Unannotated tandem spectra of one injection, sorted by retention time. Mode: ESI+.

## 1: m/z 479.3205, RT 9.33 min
[
98.984		100,
100.989		1,
116.994		8,
267.173		16,
268.172		2,
432.359		1,
435.362		12,
436.363		6,
437.371		3,
479.324		21
]

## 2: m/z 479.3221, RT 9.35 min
[
98.984		100,
116.996		13,
167.072		2,
267.174		20,
268.174		5,
269.175		3,
322.108		2,
435.356		11,
436.367		5,
479.323		27
]

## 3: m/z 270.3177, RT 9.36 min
[
85.098		4,
109.063		5,
133.101		3,
145.046		3,
159.155		3,
192.186		3,
193.168		4,
230.141		5,
252.189		3,
270.316		100
]

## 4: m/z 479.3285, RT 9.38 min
[
98.984		100,
100.989		2,
116.994		7,
267.170		15,
431.346		2,
432.376		2,
435.317		2,
435.364		14,
436.362		6,
479.323		18
]

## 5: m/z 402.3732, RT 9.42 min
[
128.103		5,
133.102		10,
147.117		8,
183.065		5,
191.173		6,
195.122		6,
259.286		5,
301.270		5,
400.361		5,
402.376		100
]

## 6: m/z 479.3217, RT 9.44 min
[
89.100		2,
98.984		100,
116.995		9,
124.932		2,
228.279		2,
267.176		7,
268.178		4,
435.359		11,
436.366		6,
479.327		21
]

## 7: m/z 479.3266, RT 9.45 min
[
80.974		3,
98.984		100,
116.996		9,
124.936		4,
267.175		16,
268.178		4,
311.135		4,
435.363		13,
436.365		11,
479.325		34
]

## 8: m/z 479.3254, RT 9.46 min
[
85.103		3,
98.984		100,
116.993		6,
118.087		2,
267.173		15,
268.172		4,
286.109		2,
435.361		14,
436.363		5,
479.327		46
]

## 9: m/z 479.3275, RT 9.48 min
[
80.975		4,
95.091		3,
98.984		100,
116.996		3,
267.175		12,
268.177		5,
311.139		5,
435.366		19,
436.361		6,
479.323		35
]

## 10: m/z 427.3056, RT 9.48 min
[
97.065		5,
151.118		4,
165.092		22,
239.161		5,
274.123		5,
387.225		4,
412.301		5,
414.361		5,
425.375		6,
427.303		100
]

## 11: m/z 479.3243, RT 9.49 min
[
80.972		2,
88.051		2,
98.984		100,
116.994		9,
124.938		3,
267.174		17,
311.137		5,
435.363		16,
436.363		9,
479.324		40
]

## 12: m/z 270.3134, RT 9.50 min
[
85.102		100,
233.234		86
]

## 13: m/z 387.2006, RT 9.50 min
[
220.212		7,
299.155		6,
341.192		10,
342.191		5,
343.199		5,
371.203		5,
385.221		8,
385.255		35,
385.295		16,
387.197		100
]

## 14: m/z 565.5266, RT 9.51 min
[
280.261		20,
281.293		32,
282.281		100,
283.279		42,
299.308		26,
310.312		68,
544.505		24,
545.516		27,
562.326		23,
562.371		23
]

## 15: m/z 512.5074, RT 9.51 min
[
98.984		97,
133.089		83,
157.099		35,
176.958		63,
256.263		48,
257.274		43,
284.297		73,
300.296		50,
494.495		97,
512.503		100
]

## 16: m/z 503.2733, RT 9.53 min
[
87.046		39,
89.046		41,
177.118		49,
232.169		37,
297.282		48,
354.255		43,
457.272		44,
458.291		57,
501.350		69,
501.390		100
]

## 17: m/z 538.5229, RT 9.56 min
[
87.047		22,
170.150		12,
281.291		17,
282.282		100,
284.297		17,
299.302		30,
479.323		36,
535.318		36,
536.583		35,
538.529		56
]

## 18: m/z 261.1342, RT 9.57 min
[
189.083		6,
218.102		5,
220.112		7,
237.013		6,
261.132		100
]

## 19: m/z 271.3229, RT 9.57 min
[
85.105		100,
86.094		74,
182.110		53,
183.180		79,
198.102		56,
254.254		59
]

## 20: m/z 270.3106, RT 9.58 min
[
85.103		65,
99.117		74,
149.028		58,
165.163		100,
253.176		61,
254.195		94,
254.241		97,
255.215		58,
268.263		90
]

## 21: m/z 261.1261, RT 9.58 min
[
160.074		56,
192.067		74,
198.188		62,
231.029		51,
259.307		100
]

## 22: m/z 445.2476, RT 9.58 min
[
82.943		7,
307.150		7,
341.195		9,
381.236		8,
387.032		8,
399.239		7,
400.238		6,
443.292		10,
443.336		46,
445.243		100
]

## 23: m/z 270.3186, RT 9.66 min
[
85.100		3,
111.116		3,
114.139		5,
149.138		2,
152.096		3,
184.094		4,
270.316		100
]

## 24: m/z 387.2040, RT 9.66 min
[
167.009		7,
243.121		5,
339.344		5,
341.146		5,
341.194		21,
352.225		9,
367.168		4,
385.056		8,
385.261		51,
387.200		100
]

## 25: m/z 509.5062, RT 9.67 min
[
253.268		11,
254.250		40,
255.252		10,
271.274		20,
281.292		8,
282.283		45,
283.279		7,
299.307		7,
310.318		4,
509.508		100
]

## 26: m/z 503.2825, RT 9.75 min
[
141.072		8,
226.217		7,
291.262		6,
437.497		6,
457.152		6,
457.283		14,
459.283		6,
501.335		17,
501.384		10,
503.282		100
]

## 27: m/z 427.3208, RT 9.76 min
[
90.975		100,
117.089		73,
160.113		50,
163.097		53,
201.131		60,
229.162		63,
319.304		63,
331.170		58,
408.251		58,
425.221		63
]

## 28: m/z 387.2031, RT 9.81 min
[
133.097		35,
136.114		39,
141.072		30,
168.084		40,
192.040		26,
339.355		29,
341.194		92,
385.166		32,
385.259		100,
385.352		29
]

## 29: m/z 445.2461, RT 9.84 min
[
119.082		5,
167.055		5,
376.312		5,
388.245		4,
399.237		9,
428.795		5,
429.236		5,
442.750		7,
443.327		35,
445.240		100
]

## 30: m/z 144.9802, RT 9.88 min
[
121.966		100,
128.065		6,
131.961		23,
144.982		56
]

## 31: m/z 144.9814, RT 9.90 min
[
103.026		3,
121.966		100,
131.959		16,
144.982		33
]

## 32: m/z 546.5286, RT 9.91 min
[
121.099		9,
252.266		9,
264.270		100,
282.284		11,
479.177		13,
479.322		49,
480.322		27,
510.249		9,
529.137		10,
546.524		73
]

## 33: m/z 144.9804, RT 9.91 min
[
100.113		4,
117.981		3,
121.966		100,
131.962		15,
144.981		21
]

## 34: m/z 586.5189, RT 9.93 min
[
85.064		11,
268.300		9,
298.315		12,
480.340		11,
566.544		12,
583.370		18,
584.294		15,
584.393		12,
584.539		26,
586.513		100
]

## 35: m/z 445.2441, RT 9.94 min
[
139.073		8,
243.167		7,
283.160		7,
299.143		13,
359.364		8,
399.232		15,
429.386		10,
443.297		42,
443.329		18,
445.241		100
]

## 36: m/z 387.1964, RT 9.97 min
[
136.088		5,
181.120		8,
220.993		6,
311.230		6,
321.215		5,
341.192		8,
353.870		6,
374.239		7,
385.255		29,
387.200		100
]

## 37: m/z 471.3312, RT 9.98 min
[
416.022		4,
425.309		4,
440.904		6,
451.019		5,
468.303		3,
468.344		5,
468.541		4,
469.201		4,
469.345		4,
471.330		100
]

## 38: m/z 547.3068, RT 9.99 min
[
81.013		8,
166.087		10,
254.251		9,
264.268		16,
265.270		14,
479.327		100,
480.326		15,
532.516		9,
545.358		36,
547.310		19
]

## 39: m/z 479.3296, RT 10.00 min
[
98.983		18,
116.993		4,
151.081		2,
169.194		2,
267.167		4,
285.174		2,
311.133		8,
312.136		2,
435.361		8,
479.325		100
]

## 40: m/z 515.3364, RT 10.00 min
[
84.052		100,
98.980		68,
180.115		73,
204.184		100,
216.917		68,
256.207		73,
469.324		85,
498.135		81,
499.600		83,
513.423		100
]

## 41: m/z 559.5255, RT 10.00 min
[
87.043		46,
124.088		67,
203.127		42,
264.269		49,
390.188		45,
393.031		36,
457.284		59,
515.316		76,
517.349		35,
559.525		100
]

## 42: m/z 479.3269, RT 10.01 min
[
87.048		2,
98.985		17,
124.938		7,
168.097		2,
267.173		4,
311.137		16,
435.376		3,
447.197		2,
476.313		2,
479.326		100
]

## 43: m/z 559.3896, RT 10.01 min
[
87.042		14,
124.034		9,
124.089		31,
264.272		11,
336.387		10,
457.519		9,
516.313		12,
557.368		22,
557.393		22,
559.385		100
]

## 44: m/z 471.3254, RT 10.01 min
[
140.093		6,
177.120		4,
273.114		4,
302.255		5,
388.319		4,
469.308		14,
469.344		6,
469.428		6,
469.768		4,
471.331		100
]

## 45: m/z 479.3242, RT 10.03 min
[
98.984		25,
124.939		2,
181.033		2,
267.172		2,
311.147		3,
329.330		2,
408.985		2,
435.362		4,
477.280		2,
479.324		100
]

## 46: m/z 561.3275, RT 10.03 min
[
264.270		17,
282.283		15,
292.237		4,
309.298		4,
310.311		8,
445.327		4,
515.329		9,
559.379		93,
559.517		27,
561.325		100
]

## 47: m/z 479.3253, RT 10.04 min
[
89.059		2,
98.985		11,
267.168		3,
299.302		2,
311.135		2,
435.357		3,
436.368		2,
457.113		2,
476.405		2,
479.324		100
]

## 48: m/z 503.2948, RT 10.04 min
[
88.061		43,
184.895		37,
299.051		37,
318.090		39,
417.236		59,
457.274		100,
458.276		59,
459.280		54,
501.294		40,
501.353		76
]

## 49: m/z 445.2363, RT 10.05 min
[
124.085		6,
161.065		4,
307.252		6,
376.314		4,
399.242		7,
443.154		5,
443.264		4,
443.303		16,
443.330		13,
445.240		100
]

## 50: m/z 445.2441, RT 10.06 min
[
118.052		4,
141.067		3,
180.180		3,
397.062		4,
399.211		3,
399.249		7,
427.362		3,
443.299		25,
443.339		24,
445.240		100
]

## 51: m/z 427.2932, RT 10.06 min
[
89.061		74,
90.976		74,
190.894		74,
225.090		100,
275.197		84,
290.984		77,
379.311		81,
389.377		81,
396.962		81,
425.217		100
]

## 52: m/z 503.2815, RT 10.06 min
[
125.097		7,
165.114		6,
168.076		10,
172.140		5,
399.245		5,
457.280		19,
458.271		11,
501.194		6,
501.354		23,
503.284		100
]

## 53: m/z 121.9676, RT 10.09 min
[
121.966		100,
122.073		9,
122.098		33,
122.183		5,
122.362		5
]

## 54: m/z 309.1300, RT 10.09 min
[
140.981		7,
141.126		7,
218.116		8,
242.931		7,
270.316		6,
291.254		7,
307.180		8,
309.132		100
]

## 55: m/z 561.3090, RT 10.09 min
[
88.048		6,
168.039		6,
226.048		6,
281.296		7,
292.231		9,
310.311		13,
515.322		28,
559.311		8,
559.381		100,
559.520		27
]

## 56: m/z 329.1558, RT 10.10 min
[
90.976		8,
124.083		7,
149.133		6,
166.096		7,
171.110		6,
175.996		6,
225.148		6,
283.144		10,
310.313		14,
329.158		100
]

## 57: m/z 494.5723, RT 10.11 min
[
90.974		7,
98.984		5,
121.099		4,
135.087		6,
242.292		5,
299.083		6,
354.966		4,
373.278		4,
487.799		4,
494.567		100
]

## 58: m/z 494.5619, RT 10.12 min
[
87.044		4,
98.983		17,
100.989		5,
177.109		6,
233.222		5,
286.224		5,
489.809		5,
492.414		4,
492.554		9,
494.566		100
]

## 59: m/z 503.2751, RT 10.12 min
[
216.034		4,
266.884		4,
352.807		4,
415.316		5,
433.196		4,
433.238		5,
457.277		13,
501.332		6,
501.375		11,
503.282		100
]

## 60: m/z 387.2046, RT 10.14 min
[
218.080		3,
254.197		3,
281.999		3,
283.160		4,
337.250		3,
341.189		5,
342.200		6,
385.253		20,
385.289		13,
387.199		100
]

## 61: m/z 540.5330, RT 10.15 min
[
256.264		19,
282.268		20,
284.296		34,
480.323		16,
522.526		45,
523.525		37,
537.250		21,
537.538		17,
538.336		13,
540.537		100
]

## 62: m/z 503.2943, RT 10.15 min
[
90.977		22,
183.214		18,
198.092		20,
201.133		24,
336.989		27,
337.232		20,
455.427		19,
457.281		58,
501.296		32,
501.375		100
]

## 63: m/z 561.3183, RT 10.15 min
[
124.086		6,
185.890		6,
214.160		4,
282.280		7,
515.318		6,
528.525		4,
548.533		6,
559.381		74,
559.521		40,
561.326		100
]

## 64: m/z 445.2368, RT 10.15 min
[
89.064		5,
188.104		6,
218.999		4,
253.145		7,
341.195		9,
399.233		10,
401.260		7,
425.315		6,
443.326		16,
445.237		100
]

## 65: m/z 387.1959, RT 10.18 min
[
119.088		4,
184.876		4,
195.119		4,
317.168		3,
341.193		3,
345.223		4,
348.994		3,
385.258		31,
385.291		13,
387.202		100
]

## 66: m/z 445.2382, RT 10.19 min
[
236.098		6,
237.075		4,
283.151		5,
370.350		5,
399.236		11,
404.973		4,
443.259		4,
443.305		12,
443.334		22,
445.240		100
]

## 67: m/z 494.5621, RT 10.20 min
[
98.982		13,
99.048		4,
113.134		5,
271.168		5,
289.139		4,
393.223		4,
436.378		5,
447.184		4,
478.832		4,
494.567		100
]

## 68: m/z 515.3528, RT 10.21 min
[
119.007		13,
133.085		9,
182.092		8,
384.353		9,
395.477		8,
513.349		11,
513.399		14,
513.434		9,
513.499		13,
515.355		100
]

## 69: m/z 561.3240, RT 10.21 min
[
158.961		5,
245.199		5,
259.111		4,
281.254		4,
473.268		7,
515.326		11,
559.278		4,
559.380		94,
559.513		36,
561.327		100
]

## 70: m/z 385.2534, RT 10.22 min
[
107.087		9,
125.023		10,
163.109		8,
275.089		12,
283.161		11,
341.196		21,
366.372		8,
368.375		10,
383.278		81,
385.256		100
]

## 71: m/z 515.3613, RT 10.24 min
[
131.087		47,
181.084		47,
214.110		56,
284.268		64,
411.280		80,
413.131		55,
435.374		76,
457.347		44,
512.502		50,
513.399		100
]

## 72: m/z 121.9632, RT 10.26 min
[
121.965		100,
122.096		31,
122.121		6
]

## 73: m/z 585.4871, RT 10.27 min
[
89.063		10,
140.065		10,
555.391		8,
582.324		9,
582.371		28,
582.844		14,
582.884		12,
583.380		27,
583.465		11,
585.481		100
]

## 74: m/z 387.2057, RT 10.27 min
[
111.118		9,
119.090		7,
129.070		8,
165.146		10,
294.308		9,
341.195		39,
342.152		8,
385.257		100,
385.304		28,
385.354		13
]

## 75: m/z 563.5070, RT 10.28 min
[
97.099		18,
121.105		9,
193.158		9,
245.228		28,
263.238		49,
264.243		12,
265.249		23,
283.265		15,
560.384		21,
561.325		100
]

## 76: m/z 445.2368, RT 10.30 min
[
171.086		5,
255.028		5,
277.004		4,
299.140		4,
346.673		5,
357.188		5,
399.239		6,
443.302		16,
443.338		19,
445.237		100
]

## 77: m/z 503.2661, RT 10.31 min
[
98.984		29,
107.966		30,
240.287		34,
300.154		27,
306.156		36,
457.278		100,
458.342		42,
473.267		31,
500.801		30,
501.339		44
]

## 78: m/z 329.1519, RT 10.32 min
[
83.970		69,
158.142		54,
170.120		52,
261.139		33,
281.864		39,
286.302		33,
310.303		39,
326.173		39,
326.307		39,
327.384		100
]

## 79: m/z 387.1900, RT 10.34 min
[
185.116		20,
283.147		13,
299.136		11,
318.994		8,
321.329		12,
341.190		22,
342.196		17,
371.236		11,
385.195		11,
385.258		100
]

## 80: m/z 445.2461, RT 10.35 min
[
175.039		20,
229.078		19,
341.211		19,
360.195		20,
381.766		19,
390.220		37,
392.211		19,
405.996		22,
443.270		40,
443.337		100
]

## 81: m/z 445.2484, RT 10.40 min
[
174.126		22,
184.046		21,
205.051		25,
275.092		21,
357.193		21,
362.261		26,
399.240		38,
428.228		24,
443.298		64,
443.336		100
]

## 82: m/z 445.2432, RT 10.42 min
[
135.082		4,
140.973		3,
310.318		4,
353.222		5,
398.262		3,
399.239		9,
442.316		3,
443.332		26,
443.439		3,
445.242		100
]

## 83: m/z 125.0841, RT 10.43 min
[
84.064		9,
84.926		13,
125.087		100
]

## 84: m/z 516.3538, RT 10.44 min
[
82.946		26,
201.140		30,
307.221		32,
323.124		28,
350.957		26,
376.369		42,
445.280		26,
450.900		33,
451.071		30,
479.321		100
]

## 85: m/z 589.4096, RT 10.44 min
[
87.046		9,
247.172		8,
304.979		8,
479.346		12,
515.380		12,
566.398		8,
587.359		10,
587.413		37,
587.549		100,
589.409		42
]

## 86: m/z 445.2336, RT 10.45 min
[
193.209		17,
211.113		17,
353.234		29,
399.237		88,
400.239		53,
404.992		22,
442.171		23,
443.256		29,
443.309		100,
443.332		91
]

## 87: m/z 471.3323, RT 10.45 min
[
105.888		5,
322.797		4,
362.973		4,
415.201		4,
431.019		5,
438.380		7,
461.776		5,
467.546		4,
469.344		4,
471.330		100
]

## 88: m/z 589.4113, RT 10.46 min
[
147.118		7,
173.114		9,
175.130		8,
206.141		8,
214.161		9,
243.055		7,
586.400		12,
586.492		8,
587.404		20,
587.552		100
]

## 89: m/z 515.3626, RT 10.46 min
[
150.071		5,
198.073		4,
256.274		5,
276.158		4,
441.332		3,
445.191		3,
469.301		4,
512.506		3,
513.519		6,
515.356		100
]

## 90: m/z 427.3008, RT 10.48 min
[
90.974		8,
202.104		4,
226.958		4,
258.894		5,
311.278		5,
360.010		5,
405.202		4,
424.338		5,
425.184		4,
427.301		100
]

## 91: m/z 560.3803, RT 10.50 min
[
152.083		13,
250.838		18,
319.186		15,
400.235		14,
495.297		17,
515.319		33,
516.344		16,
518.968		17,
558.384		26,
560.376		100
]

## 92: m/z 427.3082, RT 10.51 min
[
126.969		6,
161.137		8,
170.157		6,
191.900		5,
308.292		4,
345.002		6,
350.171		5,
383.291		3,
425.504		4,
427.302		100
]

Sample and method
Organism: Homo sapiens
Mass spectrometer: maXis impact HD
Study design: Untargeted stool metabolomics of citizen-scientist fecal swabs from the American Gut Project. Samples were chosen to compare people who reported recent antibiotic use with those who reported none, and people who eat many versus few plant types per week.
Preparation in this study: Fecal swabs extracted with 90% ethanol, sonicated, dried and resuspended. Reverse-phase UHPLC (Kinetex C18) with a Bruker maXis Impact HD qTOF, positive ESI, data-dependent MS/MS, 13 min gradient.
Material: stool (fecal swab)
Method: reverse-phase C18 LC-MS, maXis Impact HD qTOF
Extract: 90% ethanol-water
Study: American Gut Phase 1 - Metabolomics
